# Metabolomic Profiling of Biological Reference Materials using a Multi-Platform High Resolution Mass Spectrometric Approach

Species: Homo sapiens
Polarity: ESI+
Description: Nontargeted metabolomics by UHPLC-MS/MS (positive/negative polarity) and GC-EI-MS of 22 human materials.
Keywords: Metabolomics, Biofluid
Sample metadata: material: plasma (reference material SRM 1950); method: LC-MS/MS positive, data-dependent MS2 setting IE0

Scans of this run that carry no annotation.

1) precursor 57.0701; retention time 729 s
53.002 [100]

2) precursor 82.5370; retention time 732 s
71.029 [100]
80.034 [38]
55.055 [30]
58.998 [12]
77.008 [10]
56.965 [8]
53.003 [6]
80.058 [4]
59.999 [4]

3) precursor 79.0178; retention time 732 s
53.003 [100]
56.965 [35]
55.018 [31]
52.031 [20]
76.515 [11]
67.510 [7]
53.998 [5]
54.010 [5]
50.015 [5]
52.019 [4]
71.013 [4]
51.023 [4]

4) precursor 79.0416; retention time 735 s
79.042 [100]
53.003 [52]
55.018 [18]
56.965 [16]
52.031 [10]
67.510 [3]
76.515 [3]
71.013 [3]
53.998 [3]

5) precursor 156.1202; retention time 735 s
105.073 [100]
133.104 [47]
77.042 [14]
114.965 [13]
132.976 [11]
72.937 [9]
93.037 [8]
113.964 [8]
92.079 [7]
110.071 [6]
128.089 [4]
73.938 [4]

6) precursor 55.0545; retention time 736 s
55.055 [100]
53.039 [38]
53.003 [17]
51.023 [2]

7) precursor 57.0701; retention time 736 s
53.003 [100]

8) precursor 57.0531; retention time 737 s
57.053 [100]
53.003 [1]

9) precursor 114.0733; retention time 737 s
91.057 [100]
72.937 [50]
90.948 [30]
73.047 [23]
71.029 [16]
72.081 [9]
80.034 [8]
108.958 [8]

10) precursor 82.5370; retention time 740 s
71.029 [100]
80.034 [57]
55.055 [31]
58.998 [12]
77.008 [9]
56.965 [9]
60.022 [7]
80.058 [5]
78.009 [4]

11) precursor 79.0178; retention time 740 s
53.003 [100]
56.965 [35]
55.018 [34]
52.031 [19]
76.515 [9]
67.510 [8]
71.013 [5]
50.015 [4]
52.019 [4]

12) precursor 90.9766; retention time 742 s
56.965 [100]
65.039 [14]
50.015 [13]
86.018 [8]
77.013 [6]
88.023 [6]
64.018 [5]
79.018 [4]

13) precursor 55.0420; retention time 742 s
55.042 [100]
53.039 [88]
53.003 [41]
51.023 [4]

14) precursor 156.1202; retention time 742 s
105.073 [100]
133.104 [44]
114.128 [23]
113.964 [10]
131.974 [8]
92.080 [8]
132.976 [7]
77.042 [6]
93.037 [6]
114.965 [6]
73.938 [5]
72.937 [5]
110.071 [4]

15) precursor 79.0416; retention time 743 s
79.042 [100]
53.003 [47]
55.018 [17]
56.965 [14]
52.031 [9]
76.515 [3]
67.510 [3]
71.013 [3]

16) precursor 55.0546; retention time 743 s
55.055 [100]
53.039 [39]
53.003 [16]

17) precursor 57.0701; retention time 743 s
53.002 [100]

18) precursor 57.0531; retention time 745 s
57.053 [100]
53.003 [1]

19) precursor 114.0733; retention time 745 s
91.057 [100]
72.937 [46]
90.948 [31]
73.047 [22]
71.029 [20]
72.081 [9]
108.958 [8]
80.034 [8]

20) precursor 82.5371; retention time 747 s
71.029 [100]
80.034 [50]
55.055 [29]
77.008 [12]
58.998 [10]
56.965 [9]
60.022 [8]
53.002 [8]
78.009 [5]
69.027 [5]
80.058 [5]

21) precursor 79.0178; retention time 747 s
53.003 [100]
55.018 [36]
56.965 [33]
52.031 [22]
67.510 [8]
76.515 [8]
71.013 [4]

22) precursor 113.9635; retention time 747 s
91.057 [100]
72.937 [47]
90.948 [28]
73.047 [23]
71.029 [17]
72.081 [10]
80.034 [10]
108.958 [7]
113.964 [7]

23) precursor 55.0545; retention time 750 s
55.055 [100]
53.039 [34]
53.003 [18]

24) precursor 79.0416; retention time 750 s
79.042 [100]
53.003 [45]
55.018 [15]
56.965 [14]
52.031 [9]
71.013 [3]
76.515 [3]
67.510 [3]

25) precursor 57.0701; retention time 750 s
53.003 [100]

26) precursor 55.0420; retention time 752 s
55.042 [100]
53.039 [92]
53.003 [47]

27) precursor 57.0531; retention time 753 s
57.053 [100]
53.003 [1]

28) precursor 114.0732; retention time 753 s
91.057 [100]
72.937 [43]
90.948 [29]
73.047 [23]
71.029 [16]
72.081 [9]
80.034 [9]
108.958 [8]

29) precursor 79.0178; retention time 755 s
53.003 [100]
56.965 [34]
55.018 [31]
52.031 [19]
50.015 [5]
71.013 [5]
76.515 [4]
54.010 [4]
51.023 [4]
67.510 [4]

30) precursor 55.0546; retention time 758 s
55.055 [100]
53.039 [36]
53.003 [21]
51.023 [2]

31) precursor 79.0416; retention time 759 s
79.042 [100]
53.003 [49]
55.018 [16]
56.965 [15]
52.031 [10]
76.515 [3]
67.510 [3]
52.018 [2]
54.010 [2]
71.013 [2]

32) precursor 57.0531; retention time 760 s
57.053 [100]
53.003 [1]

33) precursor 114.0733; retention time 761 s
91.057 [100]
72.937 [47]
90.948 [31]
71.029 [25]
73.047 [22]
80.034 [13]
72.081 [11]
108.958 [8]

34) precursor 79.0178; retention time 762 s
53.003 [100]
55.018 [39]
56.965 [28]
52.031 [17]
71.013 [7]
76.515 [4]

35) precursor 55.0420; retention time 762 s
55.042 [100]
53.039 [87]
53.003 [42]
51.023 [4]

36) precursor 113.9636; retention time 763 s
91.057 [100]
72.937 [45]
90.948 [29]
73.047 [23]
71.029 [14]
108.958 [10]
72.081 [10]
113.964 [8]
80.034 [8]

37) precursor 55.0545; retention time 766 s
55.055 [100]
53.039 [36]
53.003 [16]
51.023 [2]

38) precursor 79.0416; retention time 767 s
79.042 [100]
53.003 [49]
55.018 [16]
56.965 [11]
52.031 [11]
67.510 [3]
51.023 [2]
76.515 [2]
71.013 [2]
50.015 [2]

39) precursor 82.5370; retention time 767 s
71.029 [100]
80.034 [43]
55.055 [38]
77.008 [13]
58.998 [10]
80.057 [8]
56.965 [6]
60.022 [6]
53.003 [5]
55.037 [5]
55.018 [5]

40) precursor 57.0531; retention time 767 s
57.053 [100]
53.002 [1]

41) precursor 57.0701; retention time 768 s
53.003 [100]

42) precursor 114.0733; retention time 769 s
91.057 [100]
72.937 [49]
90.948 [29]
73.047 [24]
71.029 [23]
72.081 [10]
80.034 [10]
108.958 [7]

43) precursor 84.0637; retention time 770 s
56.050 [100]
52.509 [15]

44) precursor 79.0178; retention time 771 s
53.003 [100]
55.018 [32]
56.965 [18]
52.031 [18]
71.013 [5]

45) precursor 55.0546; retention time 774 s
55.055 [100]
53.039 [38]
53.003 [19]
51.023 [3]

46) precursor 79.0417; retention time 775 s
79.042 [100]
53.003 [45]
55.018 [17]
52.031 [9]
56.965 [6]
71.013 [3]
52.018 [3]
54.010 [2]
50.015 [2]
53.998 [2]

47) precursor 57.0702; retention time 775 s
53.002 [100]

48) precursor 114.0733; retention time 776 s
91.057 [100]
72.937 [45]
90.948 [31]
73.047 [21]
71.029 [19]
72.081 [11]
80.034 [11]
108.958 [8]

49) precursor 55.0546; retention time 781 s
55.055 [100]
53.039 [34]
53.003 [16]

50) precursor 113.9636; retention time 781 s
91.057 [100]
72.937 [52]
90.948 [33]
73.047 [25]
72.081 [10]
108.958 [9]
71.029 [9]
113.964 [6]
80.034 [5]

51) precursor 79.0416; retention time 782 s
79.042 [100]
53.003 [49]
55.018 [16]
52.031 [10]
56.965 [3]
51.023 [2]
52.019 [2]
54.010 [2]

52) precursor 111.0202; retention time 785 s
97.010 [100]
88.004 [73]
106.015 [15]
55.055 [9]
109.028 [9]
87.004 [5]
69.070 [5]

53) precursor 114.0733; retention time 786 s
91.057 [100]
72.937 [66]
90.948 [47]
73.047 [23]
108.958 [11]
72.081 [8]
71.029 [7]

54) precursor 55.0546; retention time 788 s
55.055 [100]
53.039 [38]
53.003 [19]
51.023 [2]

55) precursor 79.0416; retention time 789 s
79.042 [100]
53.003 [50]
55.018 [14]
52.031 [9]

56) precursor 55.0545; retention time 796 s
55.055 [100]
53.039 [34]
53.003 [18]
51.023 [2]

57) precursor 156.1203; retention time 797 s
105.073 [100]
133.104 [40]
113.964 [21]
114.966 [21]
72.937 [21]
132.977 [17]
131.974 [14]
90.948 [12]
73.937 [8]
77.042 [8]
93.037 [6]
91.948 [5]

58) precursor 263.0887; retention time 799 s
263.089 [100]
149.132 [12]
92.079 [8]
245.078 [8]
121.101 [7]
81.070 [6]
135.117 [6]
245.226 [6]
95.086 [5]
163.148 [5]
107.085 [5]
147.116 [4]
106.051 [4]
219.903 [4]
69.070 [3]

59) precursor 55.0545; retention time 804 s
55.055 [100]
53.039 [37]
53.003 [13]

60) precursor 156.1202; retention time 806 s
105.073 [100]
133.104 [38]
114.966 [13]
113.964 [12]
72.937 [12]
132.976 [11]
77.042 [9]
131.974 [9]
90.948 [7]
93.037 [6]
73.937 [5]
121.068 [4]
